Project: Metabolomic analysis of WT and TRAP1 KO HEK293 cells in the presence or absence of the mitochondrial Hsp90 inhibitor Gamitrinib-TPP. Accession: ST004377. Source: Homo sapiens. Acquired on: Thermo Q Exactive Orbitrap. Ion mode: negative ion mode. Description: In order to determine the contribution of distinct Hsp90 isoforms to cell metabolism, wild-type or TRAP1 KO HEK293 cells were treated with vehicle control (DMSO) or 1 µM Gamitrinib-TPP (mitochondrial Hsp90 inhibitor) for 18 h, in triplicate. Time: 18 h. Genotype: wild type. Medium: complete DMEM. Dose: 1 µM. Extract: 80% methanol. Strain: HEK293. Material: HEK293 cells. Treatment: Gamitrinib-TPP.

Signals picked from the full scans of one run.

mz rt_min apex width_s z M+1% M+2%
154.051 12.91 6.9e4 79 - - -
409.146 12.91 4.4e4 31 - - -
95.980 12.91 3.4e4 8 - - -
167.046 12.91 3.4e4 82 - - -
674.746 12.91 3.3e4 23 - - -
397.890 12.91 3.3e4 13 - - -
828.749 12.91 3.3e4 25 - - -
198.893 12.91 2.9e4 16 - - -
145.014 12.94 3.1e5 5 - - -
96.994 12.94 1.2e5 16 - - -
428.857 12.94 1.0e5 39 - - -
178.884 12.94 4.3e4 33 - - -
194.901 12.94 4.1e4 40 - - -
681.778 12.94 3.4e4 21 - - -
122.966 12.94 2.9e4 17 - - -
228.018 12.94 2.6e4 33 - - -
96.967 12.96 3.0e5 12 - - -
84.009 12.96 2.8e4 30 - - -
357.000 12.98 3.1e5 18 1 8 -
432.857 12.98 2.1e5 39 - - -
160.025 12.98 6.8e4 17 - - -
130.015 12.98 5.1e4 437 - - -
161.036 12.98 3.3e4 17 - - -
190.036 12.98 3.1e4 12 - - -
186.041 12.98 3.0e4 17 - - -
458.853 13.00 1.1e5 34 - - -
454.977 13.00 5.0e4 18 - - -
752.752 13.00 3.6e4 28 - - -
134.025 13.00 3.0e4 34 - - -
182.046 13.00 2.9e4 34 - - -
534.805 13.02 2.2e5 42 - - -
632.787 13.02 1.2e5 33 - - -
330.880 13.02 9.0e4 50 - - -
526.833 13.02 5.3e4 26 - - -
194.964 13.02 5.3e4 26 - - -
728.804 13.02 5.2e4 30 - - -
289.116 13.02 4.5e4 12 - - -
423.161 13.02 4.5e4 35 - - -
554.782 13.02 4.3e4 26 - - -
316.910 13.02 3.8e4 35 - - -
98.044 13.02 3.8e4 52 - - -
191.997 13.02 3.7e4 12 - - -
162.031 13.02 2.9e4 40 - - -
118.030 13.02 2.8e4 36 - - -
630.824 13.04 1.1e5 31 - - -
572.792 13.04 6.0e4 40 - - -
139.938 13.04 4.2e4 37 - - -
162.956 13.04 3.8e4 27 - - -
335.879 13.06 8.3e4 28 - - -
436.828 13.06 8.2e4 45 - - -
492.823 13.06 4.7e4 23 - - -
212.024 13.06 3.1e4 12 - - -
96.974 13.09 1.8e5 25 - - -
96.975 13.09 1.0e5 26 - - -
134.036 13.09 6.1e4 186 - - -
145.008 13.09 5.9e4 9 - - -
654.769 13.09 4.9e4 32 - - -
336.876 13.09 4.7e4 32 - - -
155.009 13.09 4.3e4 115 - - -
103.004 13.11 1.6e5 30 - - -
365.120 13.11 8.8e4 14 - - -
172.025 13.11 7.7e4 22 - - -
174.955 13.11 5.5e4 44 - - -
548.815 13.11 3.8e4 31 - - -
183.103 13.11 3.0e4 38 - - -
532.842 13.13 1.8e5 36 - - -
474.813 13.13 1.3e5 31 - - -
197.012 13.13 4.2e4 28 - - -
156.042 13.13 3.0e4 28 - - -
457.857 13.13 2.9e4 18 - - -
93.009 13.13 2.8e4 12 - - -
140.994 13.15 3.2e4 40 - - -
155.035 13.15 2.7e4 12 - - -
484.987 13.15 2.6e4 9 - - -
387.010 13.17 1.6e5 17 - - -
119.025 13.17 4.1e4 259 - - -
463.097 13.17 3.0e4 10 - - -
352.890 13.19 2.4e5 49 - - -
284.948 13.19 1.9e5 14 - - -
241.060 13.19 1.1e5 39 - - -
302.958 13.19 2.9e4 8 - - -
264.973 13.19 2.9e4 10 - - -
117.056 13.22 2.4e5 372 - - -
173.009 13.22 5.8e4 30 - - -
133.007 13.22 5.5e4 17 - - -
602.032 13.24 4.4e4 10 - - -
244.002 13.24 4.3e4 289 - - -
564.022 13.24 4.0e4 14 - - -
527.998 13.24 3.7e4 6 - - -
84.009 13.24 3.0e4 44 - - -
190.015 13.24 2.9e4 36 - - -
188.057 13.26 3.2e5 13 - - -
504.053 13.26 2.9e5 13 1 14 -
264.109 13.26 8.6e4 12 - - -
122.025 13.28 8.9e4 402 - - -
480.983 13.28 7.7e4 17 - - -
281.979 13.28 6.1e4 15 - - -
414.062 13.28 5.4e4 13 - - -
378.887 13.28 4.5e4 51 - - -
390.102 13.28 3.6e4 8 - - -
112.023 13.28 2.6e4 15 - - -
184.002 13.30 2.4e5 18 - - -
434.865 13.30 2.0e5 39 - - -
135.045 13.30 1.5e5 81 - - -
526.035 13.30 8.0e4 14 - - -
624.017 13.30 7.2e4 14 - - -
338.989 13.30 6.5e4 17 - - -
167.002 13.30 5.0e4 26 - - -
546.009 13.30 4.2e4 9 - - -
163.025 13.30 3.9e4 55 - - -
484.053 13.30 3.7e4 8 - - -
405.083 13.30 3.6e4 6 - - -
156.013 13.30 3.4e4 26 - - -
652.806 13.30 3.4e4 27 - - -
133.009 13.32 2.3e5 13 - - -
466.043 13.32 1.1e5 15 - - -
194.997 13.32 8.7e4 21 - - -
238.977 13.32 8.6e4 14 - - -
241.012 13.32 7.7e4 17 - - -
428.058 13.32 7.0e4 14 - - -
133.052 13.32 3.5e4 32 - - -
220.887 13.32 3.4e4 185 - - -
450.106 13.32 3.1e4 6 - - -
294.083 13.34 1.3e5 15 - - -
478.097 13.34 5.9e4 12 - - -
275.022 13.34 3.8e4 8 - - -
97.030 13.34 3.4e4 343 - - -
237.981 13.34 3.1e4 9 - - -
155.021 13.34 3.0e4 62 - - -
207.051 13.34 2.9e4 19 - - -
266.968 13.37 1.8e5 18 - - -
454.839 13.37 1.2e5 34 - - -
254.936 13.37 7.3e4 18 - - -
239.035 13.37 7.2e4 15 - - -
554.826 13.37 4.8e4 31 - - -
71.014 13.39 1.5e5 22 - - -
315.958 13.39 7.5e4 18 - - -
352.861 13.39 5.5e4 23 - - -
252.973 13.39 5.2e4 12 - - -
574.801 13.39 5.0e4 21 - - -
352.914 13.39 4.4e4 17 - - -
457.158 13.39 3.9e4 10 - - -
415.103 13.39 3.7e4 13 - - -
498.846 13.39 3.4e4 23 - - -
170.082 13.39 2.7e4 10 - - -
596.781 13.39 2.7e4 10 - - -
120.032 13.39 2.7e4 41 - - -
351.105 13.41 2.5e5 14 - - -
449.082 13.41 5.1e4 16 - - -
168.030 13.41 3.8e4 247 - - -
128.072 13.41 2.8e4 27 - - -
272.948 13.43 2.8e5 17 - - -
133.010 13.43 2.2e5 17 - - -
133.010 13.43 1.9e5 9 - - -
308.969 13.43 1.3e5 17 - - -
356.862 13.43 1.2e5 57 - - -
303.013 13.43 8.6e4 13 - - -
133.021 13.43 8.5e4 16 - - -
132.974 13.43 7.8e4 16 - - -
476.821 13.43 6.5e4 28 - - -
194.939 13.43 4.3e4 27 - - -
117.031 13.43 2.7e4 30 - - -
316.954 13.45 3.0e5 19 - - -
235.992 13.45 9.0e4 21 - - -
456.847 13.45 7.4e4 52 - - -
158.127 13.45 2.6e4 23 - - -
236.988 13.47 3.4e5 18 - - -
319.044 13.47 1.5e5 25 - - -
326.935 13.47 9.7e4 18 - - -
394.932 13.47 9.4e4 18 - - -
362.051 13.47 8.2e4 16 - - -
313.969 13.47 6.3e4 18 - - -
535.038 13.47 5.5e4 14 - - -
155.035 13.47 2.9e4 29 - - -
210.008 13.50 2.5e5 17 - - -
314.966 13.50 2.1e5 19 - - -
392.943 13.50 5.7e4 14 - - -
417.021 13.50 3.8e4 19 - - -
384.957 13.50 3.6e4 12 - - -
136.052 13.50 2.8e4 9 - - -
685.016 13.52 6.5e4 10 - - -
450.838 13.52 4.3e4 65 - - -
516.813 13.52 2.8e4 8 - - -
357.000 13.54 2.9e5 16 - - -
246.968 13.54 1.7e5 14 - - -
587.033 13.54 6.1e4 14 - - -
155.010 13.54 3.7e4 21 - - -
286.479 13.54 3.2e4 6 - - -
349.055 13.54 3.0e4 21 - - -
122.033 13.54 2.8e4 18 - - -
454.977 13.54 2.6e4 9 - - -
182.997 13.56 1.2e5 27 - - -
454.814 13.56 8.4e4 21 - - -
324.946 13.56 6.3e4 16 - - -
436.802 13.56 4.8e4 30 - - -
536.069 13.56 3.3e4 13 - - -
141.012 13.56 2.8e4 9 - - -
205.036 13.56 2.8e4 22 - - -
237.902 13.56 2.6e4 20 - - -
264.474 13.58 2.6e5 16 - - -
